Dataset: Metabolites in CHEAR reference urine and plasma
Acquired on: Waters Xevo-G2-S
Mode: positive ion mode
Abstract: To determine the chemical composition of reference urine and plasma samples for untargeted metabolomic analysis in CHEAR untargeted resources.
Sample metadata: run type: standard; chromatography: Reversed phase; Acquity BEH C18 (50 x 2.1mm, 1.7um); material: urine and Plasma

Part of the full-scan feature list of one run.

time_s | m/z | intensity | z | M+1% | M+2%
9 | 556.260 | 9.5e2 | - | - | -
11 | 167.011 | 1.4e3 | - | - | -
13 | 252.069 | 2.6e3 | - | - | -
16 | 556.295 | 8.3e2 | - | - | -
17 | 290.031 | 8.6e2 | - | - | -
18 | 236.937 | 2.0e3 | - | - | -
19 | 236.941 | 1.3e3 | - | - | -
21 | 556.272 | 1.2e3 | - | - | -
21 | 102.032 | 6.6e2 | - | - | -
21 | 139.992 | 5.9e2 | - | - | -
22 | 167.012 | 1.6e3 | - | - | -
23 | 167.018 | 6.5e2 | - | - | -
26 | 186.955 | 1.4e3 | - | - | -
27 | 290.026 | 1.4e3 | - | - | -
28 | 167.007 | 8.2e2 | - | - | -
30 | 252.070 | 2.1e3 | - | - | -
30 | 182.982 | 1.5e3 | - | - | -
32 | 186.966 | 6.9e2 | - | - | -
36 | 290.022 | 1.2e3 | - | - | -
40 | 252.069 | 2.6e3 | 1 | 17 | -
45 | 252.055 | 6.8e2 | - | - | -
46 | 236.938 | 8.3e2 | - | - | -
47 | 139.984 | 6.5e2 | - | - | -
48 | 184.983 | 5.7e2 | - | - | -
50 | 274.043 | 9.1e2 | - | - | -
52 | 290.029 | 1.3e3 | - | - | -
54 | 556.265 | 1.0e3 | 1 | 29 | -
59 | 125.988 | 1.4e3 | - | - | -
59 | 274.062 | 7.2e2 | - | - | -
60 | 182.987 | 1.4e3 | - | - | -
60 | 139.987 | 9.8e2 | - | - | -
60 | 290.015 | 7.5e2 | - | - | -
62 | 236.941 | 7.7e2 | - | - | -
64 | 141.958 | 6.9e2 | - | - | -
65 | 125.985 | 1.6e3 | - | - | -
65 | 252.056 | 9.7e2 | - | - | -
66 | 556.254 | 1.1e3 | - | - | -
69 | 556.276 | 1.4e3 | - | - | -
70 | 167.019 | 7.1e2 | - | - | -
72 | 252.075 | 1.4e3 | - | - | -
73 | 184.984 | 6.2e2 | - | - | -
74 | 556.287 | 1.1e3 | 1 | 40 | -
74 | 182.979 | 1.0e3 | - | - | -
77 | 236.941 | 5.4e2 | - | - | -
79 | 139.981 | 5.4e2 | - | - | -
81 | 290.032 | 9.0e2 | - | - | -
81 | 236.934 | 6.2e2 | - | - | -
83 | 274.049 | 1.5e3 | - | - | -
84 | 556.303 | 5.5e2 | - | - | -
91 | 167.011 | 1.5e3 | - | - | -
91 | 236.930 | 5.5e2 | - | - | -
92 | 141.960 | 6.0e2 | - | - | -
94 | 557.283 | 6.1e2 | 1 | 26 | -
96 | 252.067 | 2.5e3 | - | - | -
96 | 205.960 | 5.7e2 | - | - | -
97 | 167.019 | 6.5e2 | - | - | -
97 | 303.887 | 6.2e2 | - | - | -
99 | 157.082 | 1.6e3 | - | - | -
100 | 236.933 | 7.6e2 | - | - | -
101 | 274.047 | 1.3e3 | - | - | -
101 | 184.985 | 8.3e2 | - | - | -
101 | 139.994 | 6.1e2 | - | - | -
103 | 290.023 | 1.6e3 | 1 | 13 | 9
105 | 303.881 | 6.5e2 | - | - | -
105 | 125.991 | 6.2e2 | - | - | -
107 | 556.276 | 1.7e3 | - | - | -
107 | 290.020 | 1.2e3 | - | - | -
109 | 167.010 | 1.4e3 | - | - | -
109 | 556.296 | 5.6e2 | - | - | -
110 | 217.103 | 9.2e2 | - | - | -
110 | 279.088 | 5.7e2 | - | - | -
111 | 274.063 | 6.0e2 | - | - | -
112 | 252.083 | 7.0e2 | - | - | -
115 | 141.960 | 5.5e2 | - | - | -
116 | 139.987 | 1.2e3 | - | - | -
116 | 141.955 | 7.3e2 | - | - | -
117 | 556.253 | 6.3e2 | - | - | -
117 | 138.990 | 5.9e2 | - | - | -
118 | 182.985 | 2.0e3 | - | - | -
120 | 184.984 | 8.2e2 | - | - | -
122 | 556.284 | 1.2e3 | - | - | -
124 | 157.082 | 1.5e3 | - | - | -
124 | 290.030 | 6.7e2 | - | - | -
125 | 130.966 | 6.2e2 | - | - | -
127 | 252.065 | 2.8e3 | - | - | -
129 | 125.991 | 6.7e2 | - | - | -
130 | 130.158 | 5.7e3 | - | - | -
130 | 205.962 | 5.5e2 | - | - | -
131 | 556.278 | 1.4e3 | - | - | -
131 | 290.021 | 1.2e3 | - | - | -
133 | 261.128 | 3.1e3 | - | - | -
134 | 139.988 | 1.2e3 | - | - | -
134 | 290.034 | 7.0e2 | - | - | -
134 | 184.987 | 6.7e2 | - | - | -
134 | 102.033 | 6.5e2 | - | - | -
134 | 286.888 | 6.4e2 | - | - | -
135 | 303.883 | 9.3e2 | - | - | -
136 | 236.930 | 5.5e2 | - | - | -
138 | 322.892 | 6.0e2 | - | - | -
139 | 111.019 | 7.7e2 | - | - | -
140 | 184.984 | 9.9e2 | - | - | -
140 | 556.292 | 8.7e2 | - | - | -
141 | 186.946 | 1.1e3 | - | - | -
141 | 229.134 | 5.5e2 | - | - | -
142 | 290.025 | 1.2e3 | - | - | -
142 | 252.055 | 8.1e2 | - | - | -
143 | 139.984 | 1.2e3 | - | - | -
144 | 344.221 | 7.8e2 | - | - | -
144 | 349.177 | 7.6e2 | - | - | -
144 | 274.039 | 6.0e2 | - | - | -
145 | 229.146 | 5.7e2 | - | - | -
146 | 290.030 | 8.8e2 | - | - | -
147 | 274.059 | 9.2e2 | - | - | -
148 | 141.958 | 9.0e2 | - | - | -
148 | 130.965 | 6.5e2 | - | - | -
149 | 556.275 | 1.9e3 | - | - | -
151 | 130.159 | 7.5e3 | - | - | -
151 | 184.987 | 7.7e2 | - | - | -
152 | 556.287 | 9.7e2 | 1 | 30 | -
152 | 286.880 | 6.1e2 | - | - | -
152 | 141.983 | 5.7e2 | - | - | -
153 | 118.087 | 7.6e2 | - | - | -
154 | 283.174 | 6.9e2 | - | - | -
155 | 364.032 | 4.8e3 | 1 | 11 | -
155 | 288.109 | 1.1e3 | - | - | -
155 | 271.126 | 6.8e2 | - | - | -
155 | 335.082 | 6.0e2 | - | - | -
156 | 265.118 | 6.4e4 | 1 | 13 | 1
156 | 287.099 | 1.2e4 | - | - | -
156 | 582.144 | 5.7e3 | 1 | 29 | -
156 | 248.090 | 3.9e3 | - | - | -
156 | 364.020 | 2.4e3 | - | - | -
156 | 284.090 | 2.3e3 | - | - | -
156 | 274.040 | 1.8e3 | - | - | -
156 | 303.072 | 1.7e3 | - | - | -
156 | 247.111 | 1.6e3 | - | - | -
156 | 846.277 | 9.2e2 | - | - | -
156 | 136.076 | 6.6e2 | - | - | -
157 | 364.038 | 5.2e3 | - | - | -
157 | 556.302 | 7.3e2 | - | - | -
158 | 290.026 | 1.0e3 | - | - | -
161 | 184.984 | 7.8e2 | - | - | -
161 | 159.966 | 5.4e2 | - | - | -
162 | 125.990 | 8.5e2 | - | - | -
162 | 303.885 | 7.4e2 | - | - | -
163 | 186.957 | 2.6e3 | - | - | -
164 | 290.021 | 1.1e3 | - | - | -
164 | 236.946 | 5.9e2 | - | - | -
165 | 393.216 | 6.9e2 | - | - | -
168 | 388.256 | 9.0e2 | - | - | -
168 | 205.963 | 6.4e2 | - | - | -
169 | 349.179 | 3.5e3 | - | - | -
171 | 229.142 | 7.3e2 | - | - | -
172 | 159.962 | 6.8e2 | - | - | -
172 | 388.247 | 6.4e2 | - | - | -
172 | 322.884 | 5.8e2 | - | - | -
172 | 279.093 | 5.5e2 | - | - | -
176 | 274.048 | 1.3e3 | - | - | -
176 | 141.983 | 8.6e2 | - | - | -
176 | 322.896 | 6.0e2 | - | - | -
177 | 286.897 | 5.5e2 | - | - | -
179 | 252.079 | 8.9e2 | - | - | -
179 | 102.032 | 8.6e2 | - | - | -
179 | 236.936 | 7.2e2 | - | - | -
181 | 182.984 | 2.7e3 | - | - | -
183 | 290.025 | 1.2e3 | - | - | -
184 | 167.006 | 1.1e3 | - | - | -
186 | 182.988 | 1.8e3 | - | - | -
186 | 111.019 | 1.2e3 | - | - | -
186 | 130.162 | 1.1e3 | - | - | -
187 | 393.212 | 2.6e3 | - | - | -
187 | 141.957 | 1.0e3 | - | - | -
187 | 184.979 | 8.4e2 | - | - | -
187 | 205.966 | 7.6e2 | - | - | -
188 | 266.094 | 8.6e2 | - | - | -
189 | 186.955 | 2.6e3 | 1 | 7 | -
189 | 184.986 | 1.0e3 | - | - | -
190 | 229.138 | 6.5e2 | - | - | -
192 | 432.285 | 1.4e3 | - | - | -
193 | 290.030 | 9.7e2 | - | - | -
196 | 303.886 | 1.0e3 | - | - | -
197 | 322.886 | 5.9e2 | - | - | -
198 | 186.953 | 2.4e3 | - | - | -
198 | 274.048 | 1.3e3 | - | - | -
198 | 184.982 | 9.4e2 | - | - | -
199 | 556.279 | 2.0e3 | 1 | 29 | -
199 | 286.880 | 7.2e2 | - | - | -
199 | 112.019 | 6.7e2 | - | - | -
199 | 141.963 | 6.0e2 | - | - | -
199 | 322.897 | 5.6e2 | - | - | -
200 | 437.220 | 1.3e3 | - | - | -
200 | 141.959 | 1.0e3 | - | - | -
201 | 437.233 | 2.5e3 | - | - | -
201 | 432.258 | 1.6e3 | - | - | -
201 | 437.253 | 1.1e3 | - | - | -
201 | 102.036 | 7.7e2 | - | - | -
201 | 130.966 | 6.7e2 | - | - | -
202 | 184.987 | 1.3e3 | - | - | -
205 | 186.957 | 2.6e3 | - | - | -
207 | 111.022 | 9.6e2 | - | - | -
